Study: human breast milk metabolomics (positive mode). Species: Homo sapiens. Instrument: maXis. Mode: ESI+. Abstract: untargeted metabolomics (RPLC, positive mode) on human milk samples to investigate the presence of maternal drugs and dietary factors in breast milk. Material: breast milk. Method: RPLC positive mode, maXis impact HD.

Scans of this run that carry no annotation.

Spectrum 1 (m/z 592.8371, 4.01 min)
tall (>30%) at m/z 226.1194; 198.1225; 244.1682; 185.0892; 507.2328; 217.1356; 245.1281; 582.3579; 341.1475; 120.0807; 129.1015; 214.1292; 296.1680; 339.1997.

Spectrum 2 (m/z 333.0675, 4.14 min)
tall (>30%) at m/z 333.0670.
medium (10-30%) at m/z 231.0548; 230.0467; 156.0151; 108.0445; 156.0837; 149.0598; 116.0680; 217.0313; 127.0498; 217.1975; 140.0200; 205.0106; 236.8835.

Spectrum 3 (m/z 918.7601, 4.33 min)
tall (>30%) at m/z 197.1271; 110.0677; 280.1669; 230.1162; 205.1194; 200.1060; 727.3986; 862.4756; 295.1686; 572.8220; 379.1723; 183.1494; 313.1856; 183.0779.

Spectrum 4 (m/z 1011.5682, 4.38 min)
tall (>30%) at m/z 226.1194; 268.1659; 566.3307; 367.2367; 169.0985; 318.1802; 883.5170; 227.1086; 197.1288; 889.5500; 141.1012; 339.2363; 537.3109; 453.2504.

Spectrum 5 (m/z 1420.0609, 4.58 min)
tall (>30%) at m/z 183.1503; 213.1599; 310.2110; 354.1766; 552.3098; 423.2938; 185.1647; 211.1466; 453.2436; 573.3375; 226.1190.
medium (10-30%) at m/z 110.0714; 168.0664; 312.2185.

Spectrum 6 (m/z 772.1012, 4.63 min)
tall (>30%) at m/z 229.1532; 226.1227; 110.0711; 227.1185.
medium (10-30%) at m/z 269.1608; 116.0676; 120.0811; 217.1296; 199.1047; 169.0948; 410.2400; 625.3463; 263.1046; 556.8105.

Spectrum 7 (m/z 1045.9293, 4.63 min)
tall (>30%) at m/z 226.1201; 268.1673; 211.1438; 473.2406; 340.1638; 410.2433; 136.0759; 169.0979; 566.3304; 198.1262; 183.1506; 344.1958; 889.5434; 465.2157.

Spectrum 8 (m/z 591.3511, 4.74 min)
tall (>30%) at m/z 278.1906.
medium (10-30%) at m/z 279.1944; 233.1330.
short (<10%) at m/z 234.1364; 117.0719; 191.0857; 105.0703; 280.1937.

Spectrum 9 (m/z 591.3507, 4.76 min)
tall (>30%) at m/z 278.1902.
medium (10-30%) at m/z 279.1947; 233.1329.
short (<10%) at m/z 118.0751; 231.1223; 234.1319; 91.0538; 129.0710; 155.0914; 179.0837; 117.0691; 293.0145; 134.0665; 173.1339.

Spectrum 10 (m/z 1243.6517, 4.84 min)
tall (>30%) at m/z 226.1197; 268.1668; 183.1500; 340.1599; 410.2395; 211.1437; 169.0986; 776.4580; 566.3325; 245.1284; 453.2402; 227.1223.
medium (10-30%) at m/z 578.2891; 115.0853.

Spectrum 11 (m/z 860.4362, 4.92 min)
tall (>30%) at m/z 110.0728; 226.1187; 183.1505; 323.1706; 211.1432; 354.1748; 507.2187; 129.1018; 169.1358; 183.1080; 640.8808; 229.1563.
medium (10-30%) at m/z 511.2872; 86.0996.

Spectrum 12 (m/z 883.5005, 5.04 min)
tall (>30%) at m/z 226.1195; 183.1494; 211.1436; 198.1252.
medium (10-30%) at m/z 436.2506; 120.0812; 341.1806; 640.3743; 101.0685; 227.1178; 327.1602; 340.1659; 624.3696; 129.1020.

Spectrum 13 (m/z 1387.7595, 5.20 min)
tall (>30%) at m/z 268.1646; 584.3175; 244.1662; 480.3197; 1363.7357; 226.1537; 226.1206; 578.2982; 410.2364; 367.2350; 584.8147; 318.1456; 1284.7058; 436.2522.

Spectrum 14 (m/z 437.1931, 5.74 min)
tall (>30%) at m/z 437.1895.
medium (10-30%) at m/z 218.9417; 122.0110; 195.0872; 303.1253; 297.9479; 179.1111; 267.1326; 352.9556; 343.1874; 294.2094; 412.8383; 288.1649; 292.9799.

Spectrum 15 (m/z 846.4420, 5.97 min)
tall (>30%) at m/z 119.0857; 415.2100; 437.1927; 135.0812.
medium (10-30%) at m/z 281.1393; 416.2145.
short (<10%) at m/z 120.0891; 282.1444; 129.0553; 133.0623; 107.0869; 136.0829; 147.0658; 417.2193.

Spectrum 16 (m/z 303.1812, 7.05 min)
tall (>30%) at m/z 171.0154; 153.0027; 121.0127; 137.0078; 155.0192.
medium (10-30%) at m/z 172.0178; 237.0964; 173.0294; 121.0281; 128.0611; 100.9377; 223.1038; 154.9992.
short (<10%) at m/z 141.0791.

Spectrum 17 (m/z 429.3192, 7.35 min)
tall (>30%) at m/z 429.3182.
short (<10%) at m/z 303.1841; 311.2896; 261.1259; 48.0511; 65.0520; 218.1130; 188.0932; 282.9883; 187.1538; 252.8736; 324.8893; 128.9555; 222.9809.

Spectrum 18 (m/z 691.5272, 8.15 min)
tall (>30%) at m/z 691.5297; 313.2747.
medium (10-30%) at m/z 239.2368; 405.2140; 461.2366; 407.2079; 479.2461; 481.2538; 359.2401; 353.2702; 241.1311; 486.2468; 379.2654; 407.2716.

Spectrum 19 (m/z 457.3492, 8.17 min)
tall (>30%) at m/z 457.3504.
medium (10-30%) at m/z 172.0995; 158.0866; 147.0748; 191.1537; 166.9877; 450.0312; 158.9958; 328.2916; 229.0656; 231.0555; 261.1368; 353.2734; 172.1334.

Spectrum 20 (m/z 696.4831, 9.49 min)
tall (>30%) at m/z 203.1296; 87.0475; 279.1897; 341.1955; 115.0810; 359.2035; 365.1060; 457.2861; 117.0940; 675.9594; 145.0900; 184.9007; 200.1184; 675.4686.

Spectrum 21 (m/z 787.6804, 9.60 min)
tall (>30%) at m/z 184.0770.
medium (10-30%) at m/z 603.5414.
short (<10%) at m/z 785.5566; 125.0005; 604.5569; 284.8188; 583.3260; 787.6693; 87.0442; 506.6820; 680.4849; 97.1100; 605.5601; 175.0330.

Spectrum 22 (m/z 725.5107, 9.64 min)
tall (>30%) at m/z 87.0459; 203.1353; 233.1843; 115.0776; 705.9899; 145.0932; 337.2816; 319.2169; 705.4908; 175.1352; 533.3378; 86.9424; 44.9602; 457.2816.

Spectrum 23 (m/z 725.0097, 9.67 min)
tall (>30%) at m/z 203.1319; 87.0477; 341.1924; 533.3434; 475.2997; 399.2525; 226.9548.
medium (10-30%) at m/z 359.2135; 88.0509; 704.4997; 268.1212; 284.8281; 476.7972; 280.2665.

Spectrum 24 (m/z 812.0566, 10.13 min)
tall (>30%) at m/z 87.0444; 203.1296; 117.0918.
medium (10-30%) at m/z 319.2129; 341.2035; 792.0199; 157.1249; 175.1340; 233.1764; 86.9934; 417.2443; 261.1696; 766.5044; 611.4101.

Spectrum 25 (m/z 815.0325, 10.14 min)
tall (>30%) at m/z 815.0337.
medium (10-30%) at m/z 203.1283; 200.1268; 812.0778; 157.1246; 87.0457; 533.3336; 649.4238; 792.0413.
short (<10%) at m/z 319.2130; 417.2557; 813.4921; 288.1958; 791.5415.

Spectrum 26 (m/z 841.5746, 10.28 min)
tall (>30%) at m/z 87.0444; 117.0911; 203.1290; 399.2311; 145.0881; 233.1734; 186.1222; 649.4008.
medium (10-30%) at m/z 200.1242; 476.2896; 565.3471; 821.0538; 475.2904; 115.0721.

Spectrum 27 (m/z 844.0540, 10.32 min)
tall (>30%) at m/z 844.0543.
medium (10-30%) at m/z 87.0448; 229.1429; 203.1278; 200.1227; 708.4590; 763.4667; 475.2896.
short (<10%) at m/z 158.1306; 172.0942; 841.0608; 533.3287; 177.1242; 204.1291.

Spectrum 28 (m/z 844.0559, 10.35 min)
tall (>30%) at m/z 844.0524.
medium (10-30%) at m/z 475.2821; 748.4806; 115.0774; 473.2680; 707.4518; 533.3311; 87.0445; 476.2956; 229.1528; 200.1226; 261.1678; 392.1821; 197.0804.

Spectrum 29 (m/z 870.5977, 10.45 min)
tall (>30%) at m/z 87.0431; 203.1296; 261.1693; 200.1223; 117.0898; 226.9578.
medium (10-30%) at m/z 258.1702; 341.1878; 229.1501; 373.2496; 420.9117; 313.2231; 823.5229; 269.2198.

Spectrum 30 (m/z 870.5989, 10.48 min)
tall (>30%) at m/z 261.1729; 145.0864; 203.1296; 87.0449; 341.1899; 175.1342; 287.6823; 229.1429; 117.0913; 417.2443; 573.3577; 533.3313; 99.0812; 100.0730.

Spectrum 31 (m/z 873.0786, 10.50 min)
tall (>30%) at m/z 873.0757.
medium (10-30%) at m/z 200.1237; 591.3691; 145.0874; 475.2849; 87.0437; 203.1301; 849.5766; 261.1706; 341.1989; 287.1827; 534.3381; 288.6953; 359.2041.

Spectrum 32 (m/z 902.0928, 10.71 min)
tall (>30%) at m/z 902.0973; 87.0449; 226.9512; 157.1225; 399.2308; 229.1447; 203.1272; 850.0419; 258.1743; 765.5013; 99.0785; 259.1686.
medium (10-30%) at m/z 261.1725; 175.1353.

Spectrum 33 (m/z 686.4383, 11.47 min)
tall (>30%) at m/z 686.4389.
short (<10%) at m/z 243.9423; 190.9698; 226.9526; 442.2516; 545.8564; 683.9224; 553.3382; 153.0946; 474.1337; 455.8571; 90.9752; 135.0095; 609.3987.

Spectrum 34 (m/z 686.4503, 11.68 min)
tall (>30%) at m/z 686.4461; 481.8095; 226.9550; 343.2169; 229.1445; 372.2523; 87.0468; 417.2683; 262.1666; 394.2382; 276.9362; 559.3479; 493.3179.
medium (10-30%) at m/z 399.2382.

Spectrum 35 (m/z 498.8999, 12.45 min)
tall (>30%) at m/z 365.1086; 226.9526.
medium (10-30%) at m/z 496.8233; 158.9644; 213.0130; 133.1058; 496.5725; 172.0972; 268.1068; 237.1073; 455.3220; 221.1443; 254.0984; 101.0695.

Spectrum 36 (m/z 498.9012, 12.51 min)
tall (>30%) at m/z 158.9641; 365.1042; 226.9516; 90.9773.
medium (10-30%) at m/z 172.0964; 213.0099; 366.1062; 343.2188; 268.1184; 395.2827; 429.2516; 497.2808; 243.1389; 162.9962.

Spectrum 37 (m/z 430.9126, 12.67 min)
tall (>30%) at m/z 158.9650; 365.1058; 90.9772; 226.9529; 429.2850.
medium (10-30%) at m/z 366.1086; 363.1106; 90.9921; 295.1394; 177.0129; 162.9992; 429.2240; 361.1398; 366.1587.

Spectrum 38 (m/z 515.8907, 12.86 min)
tall (>30%) at m/z 226.9554; 90.9790; 213.0151; 175.9562; 469.3183; 158.9682; 455.3506; 146.9167; 181.9516; 231.0087; 256.2626; 365.2113; 202.1736; 309.1291.

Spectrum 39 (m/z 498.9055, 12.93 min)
tall (>30%) at m/z 158.9666; 226.9549; 90.9788; 365.1056.
medium (10-30%) at m/z 355.1606; 267.1211; 268.1064; 107.9696; 343.0016; 329.2122; 186.1098; 254.0334; 163.0015; 182.9663.

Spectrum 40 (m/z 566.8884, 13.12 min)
tall (>30%) at m/z 226.9515; 158.9630; 90.9769.
medium (10-30%) at m/z 267.0493; 282.2702; 343.2235; 74.9122; 111.1180; 365.1024; 191.0300; 564.3548; 147.0049; 213.0086; 175.0325.

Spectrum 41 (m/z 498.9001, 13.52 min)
tall (>30%) at m/z 158.9652; 365.1043; 226.9527; 90.9775.
medium (10-30%) at m/z 161.0246; 213.0124; 147.1687; 167.0132; 161.0635; 148.9828; 344.2191; 47.0627; 209.0525; 172.1001.

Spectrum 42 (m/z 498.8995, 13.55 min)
tall (>30%) at m/z 158.9644; 90.9752; 365.1027.
medium (10-30%) at m/z 226.9511; 177.0154; 163.0001; 213.0164; 161.0206; 176.9758; 163.1133; 172.0950; 229.0760; 198.9934; 265.0085.

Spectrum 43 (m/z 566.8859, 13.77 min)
tall (>30%) at m/z 226.9524; 158.9660; 161.0153; 267.0459.
medium (10-30%) at m/z 177.0134; 365.1039; 90.9764; 213.0149; 435.2763; 187.8942; 282.2788; 219.1417; 344.2228; 546.9984.

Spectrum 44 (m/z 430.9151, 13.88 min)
tall (>30%) at m/z 365.1059; 90.9772; 158.9647; 226.9540.
medium (10-30%) at m/z 158.0809; 213.0093; 295.0837; 301.1380; 429.2728; 222.0238; 141.9874; 161.0211; 107.9659; 239.0894.
